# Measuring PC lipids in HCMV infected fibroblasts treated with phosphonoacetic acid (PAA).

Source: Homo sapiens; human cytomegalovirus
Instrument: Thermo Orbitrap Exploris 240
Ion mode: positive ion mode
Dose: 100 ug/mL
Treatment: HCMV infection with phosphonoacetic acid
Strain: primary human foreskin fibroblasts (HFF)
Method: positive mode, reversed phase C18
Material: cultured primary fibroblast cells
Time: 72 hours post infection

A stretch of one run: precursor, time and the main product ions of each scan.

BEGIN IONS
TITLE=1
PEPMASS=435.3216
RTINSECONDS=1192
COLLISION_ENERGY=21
435.326 100
177.977 32
117.516 30
53.388 28
END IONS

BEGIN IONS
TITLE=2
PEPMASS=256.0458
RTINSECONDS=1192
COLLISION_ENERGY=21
256.046 100
194.009 64
125.107 9
88.076 7
END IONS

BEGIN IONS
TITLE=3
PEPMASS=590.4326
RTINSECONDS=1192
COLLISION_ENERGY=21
590.428 36
330.846 24
152.021 15
102.128 100
END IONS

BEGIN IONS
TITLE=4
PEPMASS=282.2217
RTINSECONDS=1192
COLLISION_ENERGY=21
282.222 100
265.752 4
198.143 4
195.873 4
119.863 4
110.138 4
56.080 4
52.903 4
END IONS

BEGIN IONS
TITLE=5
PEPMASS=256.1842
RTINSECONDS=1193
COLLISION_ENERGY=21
256.184 100
194.009 5
125.107 1
END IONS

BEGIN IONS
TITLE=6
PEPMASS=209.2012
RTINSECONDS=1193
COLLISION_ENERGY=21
209.201 100
149.023 4
127.123 1
END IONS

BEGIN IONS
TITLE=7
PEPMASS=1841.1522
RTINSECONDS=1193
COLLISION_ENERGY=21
542.802 77
378.244 78
270.173 83
244.975 100
233.612 79
173.838 86
160.800 77
END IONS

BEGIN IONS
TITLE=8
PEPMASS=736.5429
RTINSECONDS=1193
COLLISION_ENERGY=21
736.542 100
663.453 12
642.208 3
607.390 13
584.323 4
551.328 10
351.396 3
341.117 3
318.102 3
148.969 3
END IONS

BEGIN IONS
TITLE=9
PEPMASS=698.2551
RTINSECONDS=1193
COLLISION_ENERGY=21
698.254 100
681.220 25
569.045 20
353.828 22
299.063 20
295.103 34
244.831 20
239.095 30
225.043 28
221.084 41
171.953 20
164.095 18
145.100 21
136.090 20
123.956 20
110.137 20
102.128 19
74.097 38
END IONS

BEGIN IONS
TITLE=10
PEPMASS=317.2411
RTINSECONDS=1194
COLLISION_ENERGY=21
242.942 8
233.750 9
202.090 15
156.954 9
147.830 10
144.163 10
130.917 9
102.128 100
91.058 8
83.944 9
END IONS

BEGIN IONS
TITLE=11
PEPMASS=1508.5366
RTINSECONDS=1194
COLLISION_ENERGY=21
1255.134 81
1187.657 93
669.248 88
665.568 86
449.814 77
337.027 74
309.409 95
299.554 71
280.725 100
272.948 77
212.018 86
185.032 82
END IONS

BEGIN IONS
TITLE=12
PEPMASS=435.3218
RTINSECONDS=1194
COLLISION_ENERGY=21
391.284 100
345.779 83
312.748 81
196.165 81
157.169 88
116.087 85
109.908 83
70.995 86
54.997 86
50.921 80
END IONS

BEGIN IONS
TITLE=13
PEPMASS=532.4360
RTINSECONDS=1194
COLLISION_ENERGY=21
414.750 31
349.916 33
250.048 35
173.987 36
142.123 100
END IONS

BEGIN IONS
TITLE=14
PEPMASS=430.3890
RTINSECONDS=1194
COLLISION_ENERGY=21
360.030 6
340.364 6
221.211 6
158.964 100
64.977 13
60.081 16
END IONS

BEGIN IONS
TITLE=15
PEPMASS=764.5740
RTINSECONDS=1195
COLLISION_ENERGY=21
764.574 36
607.390 1
102.128 100
END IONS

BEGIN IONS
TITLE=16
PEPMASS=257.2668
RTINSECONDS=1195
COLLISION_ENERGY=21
257.267 100
240.148 1
219.105 1
219.090 1
213.248 1
196.005 2
195.013 3
126.111 1
78.060 1
69.081 1
END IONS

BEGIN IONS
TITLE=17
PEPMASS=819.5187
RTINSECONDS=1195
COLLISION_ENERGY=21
375.070 40
249.253 32
243.815 33
156.175 100
END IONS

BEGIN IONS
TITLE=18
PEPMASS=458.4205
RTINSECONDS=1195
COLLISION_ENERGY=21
433.681 82
270.951 85
204.172 88
144.894 74
136.996 76
88.112 100
85.945 81
81.055 74
END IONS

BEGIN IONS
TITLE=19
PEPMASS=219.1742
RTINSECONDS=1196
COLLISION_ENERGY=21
219.174 100
116.026 2
89.058 2
END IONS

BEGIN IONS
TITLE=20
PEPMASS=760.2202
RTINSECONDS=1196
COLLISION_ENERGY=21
696.018 57
490.600 61
441.800 55
341.830 68
241.041 57
232.937 56
184.073 100
166.827 55
164.973 58
91.937 58
83.063 61
END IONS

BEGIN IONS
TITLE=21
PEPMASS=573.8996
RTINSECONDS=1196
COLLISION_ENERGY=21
500.522 78
455.216 85
404.307 76
88.112 100
76.883 80
69.902 79
61.955 78
END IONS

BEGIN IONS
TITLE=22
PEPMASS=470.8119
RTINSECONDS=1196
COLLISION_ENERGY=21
470.807 100
427.495 87
141.079 72
102.060 91
83.081 78
82.940 75
END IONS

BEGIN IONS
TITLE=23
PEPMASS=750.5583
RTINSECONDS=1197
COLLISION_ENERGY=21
750.558 56
663.453 1
551.329 1
88.112 100
END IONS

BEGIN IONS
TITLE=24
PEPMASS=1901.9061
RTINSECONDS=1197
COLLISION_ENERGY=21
1295.417 92
1212.106 83
957.520 84
904.274 100
379.688 79
326.849 90
305.284 76
232.423 79
228.784 73
220.380 77
174.206 80
END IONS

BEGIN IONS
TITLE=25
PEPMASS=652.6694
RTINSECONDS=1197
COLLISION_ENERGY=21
652.669 29
565.564 9
552.668 6
421.021 7
328.834 6
200.148 6
198.134 6
136.939 6
134.844 5
117.837 6
99.024 5
88.112 100
73.922 6
END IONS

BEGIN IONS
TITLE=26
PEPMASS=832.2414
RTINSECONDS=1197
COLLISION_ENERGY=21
832.237 100
646.218 6
415.036 8
359.029 7
355.070 44
355.013 6
299.062 14
281.052 6
259.719 6
239.094 10
221.084 11
207.062 6
168.175 6
108.080 6
101.976 5
END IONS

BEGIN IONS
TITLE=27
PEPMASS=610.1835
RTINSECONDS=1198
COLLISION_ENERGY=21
610.184 100
537.537 11
522.431 10
512.454 9
355.070 77
299.062 17
284.840 10
239.095 11
236.141 9
78.031 9
74.096 21
END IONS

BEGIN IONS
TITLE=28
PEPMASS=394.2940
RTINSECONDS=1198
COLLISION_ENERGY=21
272.848 28
209.117 100
86.002 26
60.994 27
57.070 29
END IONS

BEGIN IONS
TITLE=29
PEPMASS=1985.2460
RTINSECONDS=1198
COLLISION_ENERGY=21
1975.706 83
1417.195 80
851.240 100
630.646 77
324.955 75
310.395 84
210.631 73
206.095 72
175.460 79
164.766 70
END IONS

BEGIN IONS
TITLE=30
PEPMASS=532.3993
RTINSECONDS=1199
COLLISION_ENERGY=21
518.673 21
347.763 20
190.003 19
142.123 100
69.063 20
END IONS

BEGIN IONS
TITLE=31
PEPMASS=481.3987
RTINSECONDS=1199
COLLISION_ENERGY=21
440.851 5
423.843 4
422.839 67
381.801 29
363.790 100
336.803 5
319.799 4
318.792 21
317.130 4
283.176 17
158.964 5
132.079 3
END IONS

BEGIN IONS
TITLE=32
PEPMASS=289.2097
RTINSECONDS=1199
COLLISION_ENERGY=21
248.736 9
102.128 12
88.112 100
74.999 11
END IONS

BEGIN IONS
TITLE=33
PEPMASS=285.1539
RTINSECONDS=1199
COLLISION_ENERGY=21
285.154 100
283.138 8
243.107 79
241.091 18
201.060 44
199.044 10
159.013 46
118.920 7
116.966 39
END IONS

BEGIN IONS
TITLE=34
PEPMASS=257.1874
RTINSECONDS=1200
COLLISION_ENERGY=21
257.188 100
196.006 1
195.013 3
194.010 1
166.968 1
130.982 1
END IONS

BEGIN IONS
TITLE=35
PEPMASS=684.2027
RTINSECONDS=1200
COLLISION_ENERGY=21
684.203 100
681.743 4
638.755 5
429.088 35
383.299 5
359.029 24
355.070 21
341.018 12
285.010 6
281.052 5
240.288 4
239.095 9
221.085 13
102.871 4
END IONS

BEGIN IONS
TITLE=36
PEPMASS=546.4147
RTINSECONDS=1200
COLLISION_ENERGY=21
451.474 42
357.873 45
343.115 46
336.304 39
336.079 44
282.865 44
236.113 51
206.131 40
187.079 49
156.138 100
156.108 40
135.154 53
64.054 50
60.024 42
END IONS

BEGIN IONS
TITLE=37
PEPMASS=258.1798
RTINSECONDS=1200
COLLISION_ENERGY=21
258.178 100
196.005 8
103.939 4
98.888 4
END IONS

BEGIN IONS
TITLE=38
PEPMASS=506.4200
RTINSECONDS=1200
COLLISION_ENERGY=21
269.153 100
245.925 90
229.843 90
167.073 82
159.912 85
117.970 84
END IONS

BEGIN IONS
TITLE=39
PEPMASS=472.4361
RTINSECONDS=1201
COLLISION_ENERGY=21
337.337 46
258.934 40
188.186 39
102.128 100
59.075 38
END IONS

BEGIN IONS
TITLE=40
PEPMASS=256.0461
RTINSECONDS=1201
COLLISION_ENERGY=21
256.046 100
194.009 67
125.107 13
END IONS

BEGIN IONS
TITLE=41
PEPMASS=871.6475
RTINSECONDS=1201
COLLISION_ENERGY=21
871.649 11
788.283 8
669.996 10
517.684 9
321.875 8
302.688 8
278.806 9
217.114 8
209.201 100
169.904 8
END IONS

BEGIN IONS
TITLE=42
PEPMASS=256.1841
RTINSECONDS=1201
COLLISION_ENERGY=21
256.184 100
194.009 4
125.107 1
END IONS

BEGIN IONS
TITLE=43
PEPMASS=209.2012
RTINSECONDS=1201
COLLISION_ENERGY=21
209.201 100
149.023 4
END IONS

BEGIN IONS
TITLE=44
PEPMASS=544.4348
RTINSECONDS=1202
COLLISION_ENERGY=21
243.217 64
227.083 72
167.994 74
154.159 100
91.041 69
END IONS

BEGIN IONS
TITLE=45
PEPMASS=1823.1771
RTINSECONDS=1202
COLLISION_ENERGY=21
1444.629 15
1370.902 16
1274.355 15
724.207 17
703.283 15
642.024 17
533.975 16
496.644 16
343.826 16
278.927 19
236.862 14
226.226 15
203.086 100
181.377 17
173.275 18
END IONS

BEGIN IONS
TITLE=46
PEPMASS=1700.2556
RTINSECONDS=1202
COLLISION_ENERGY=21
743.253 100
645.394 83
523.401 80
497.095 97
151.654 84
END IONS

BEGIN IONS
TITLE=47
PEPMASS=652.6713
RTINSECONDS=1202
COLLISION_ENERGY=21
278.299 12
268.137 13
158.964 26
114.915 13
98.040 13
96.866 13
88.112 100
87.081 12
END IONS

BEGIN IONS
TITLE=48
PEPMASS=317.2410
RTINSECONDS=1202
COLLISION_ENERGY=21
265.014 7
240.190 8
153.201 8
102.128 100
89.097 7
END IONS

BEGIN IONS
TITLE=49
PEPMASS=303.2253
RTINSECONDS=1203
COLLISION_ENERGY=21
102.128 100
88.112 14
74.017 7
END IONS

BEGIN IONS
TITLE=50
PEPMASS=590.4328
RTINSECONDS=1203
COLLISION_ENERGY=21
590.431 24
540.299 15
330.845 21
279.014 15
222.889 15
156.153 14
133.907 15
102.128 100
100.108 14
89.872 17
76.997 16
END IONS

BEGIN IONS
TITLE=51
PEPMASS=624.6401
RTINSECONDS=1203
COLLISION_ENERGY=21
513.255 38
493.564 18
457.931 17
443.352 19
313.094 15
215.855 14
212.144 17
179.015 16
169.927 15
122.880 16
88.112 100
83.065 17
82.070 15
END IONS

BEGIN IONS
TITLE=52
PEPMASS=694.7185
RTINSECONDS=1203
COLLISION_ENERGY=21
620.624 19
601.900 17
454.030 18
304.061 17
282.951 17
196.856 16
193.150 16
122.854 15
102.128 100
END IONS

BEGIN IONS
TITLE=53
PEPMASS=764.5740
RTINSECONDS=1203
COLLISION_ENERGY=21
764.574 37
102.128 100
END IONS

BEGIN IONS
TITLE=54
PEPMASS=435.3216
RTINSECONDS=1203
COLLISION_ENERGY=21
435.325 100
316.184 27
314.104 30
191.015 24
173.841 28
132.911 26
132.080 26
END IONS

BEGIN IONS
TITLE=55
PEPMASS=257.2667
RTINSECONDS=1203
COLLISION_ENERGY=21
257.267 100
213.171 1
202.090 1
196.005 2
195.012 2
74.909 1
67.071 1
51.972 1
END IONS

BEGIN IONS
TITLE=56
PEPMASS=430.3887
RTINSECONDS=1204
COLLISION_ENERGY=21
430.390 10
394.678 5
354.758 6
346.391 6
336.923 6
313.974 6
313.743 6
158.964 100
98.984 7
67.936 6
60.081 13
END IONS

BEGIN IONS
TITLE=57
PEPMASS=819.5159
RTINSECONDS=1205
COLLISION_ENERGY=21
499.087 47
421.333 48
413.255 55
156.175 100
130.884 49
END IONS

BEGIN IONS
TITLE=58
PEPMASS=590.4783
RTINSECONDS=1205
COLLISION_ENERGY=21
411.343 13
330.845 26
102.128 100
79.013 14
END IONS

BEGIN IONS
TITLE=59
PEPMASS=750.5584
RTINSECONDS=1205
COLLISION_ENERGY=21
750.558 53
663.452 1
607.392 1
88.112 100
END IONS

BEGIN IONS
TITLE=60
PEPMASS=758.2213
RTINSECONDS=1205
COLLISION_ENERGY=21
758.221 100
591.447 3
525.372 3
503.107 10
470.186 3
429.090 14
415.036 11
359.029 10
355.070 13
341.018 6
299.061 26
281.051 12
239.095 5
225.043 5
221.084 5
167.055 3
158.964 3
149.045 7
END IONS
